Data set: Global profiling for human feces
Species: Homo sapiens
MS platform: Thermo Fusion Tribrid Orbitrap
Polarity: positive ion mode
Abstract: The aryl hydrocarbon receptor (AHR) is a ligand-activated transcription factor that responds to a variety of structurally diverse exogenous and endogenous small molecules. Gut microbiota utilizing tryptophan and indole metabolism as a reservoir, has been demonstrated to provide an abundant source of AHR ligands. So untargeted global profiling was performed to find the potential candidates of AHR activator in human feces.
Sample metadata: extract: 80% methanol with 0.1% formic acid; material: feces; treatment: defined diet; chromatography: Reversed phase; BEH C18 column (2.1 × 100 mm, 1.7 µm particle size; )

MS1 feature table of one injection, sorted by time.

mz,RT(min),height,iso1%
261.1447,2.69,4.9e5,-
203.0915,2.69,3.9e5,-
215.0486,2.69,3.6e5,-
346.1974,2.69,3.2e5,-
171.1130,2.69,3.1e5,-
263.1391,2.69,2.9e5,-
273.0970,2.69,2.8e5,-
299.1238,2.69,2.8e5,-
311.1603,2.69,2.6e5,-
319.1290,2.69,2.6e5,-
231.0850,2.69,1.9e5,-
268.1544,2.69,1.6e5,-
162.0915,2.69,1.3e5,-
275.1603,2.69,1.2e5,-
311.1240,2.69,1.2e5,-
151.0392,2.69,1.0e5,-
253.1184,2.71,5.8e5,-
309.1446,2.71,3.5e5,-
148.1122,2.71,3.4e5,-
247.1289,2.71,2.3e5,-
170.1289,2.71,1.9e5,-
262.1286,2.71,1.8e5,-
329.1708,2.71,1.5e5,-
268.1657,2.71,1.4e5,-
143.0817,2.71,1.3e5,-
175.1231,2.71,1.2e5,-
274.1761,2.71,1.2e5,-
254.1136,2.71,1.2e5,-
228.1231,2.73,1.4e6,-
216.1020,2.73,1.3e6,-
217.1047,2.73,1.1e6,-
217.0972,2.73,4.3e5,-
255.1129,2.73,4.2e5,-
160.0759,2.73,1.9e5,-
173.0922,2.73,1.7e5,-
133.0861,2.73,1.4e5,-
132.0657,2.73,1.1e5,-
304.1655,2.75,8.1e5,-
155.0705,2.75,7.1e5,-
157.0861,2.75,4.2e5,-
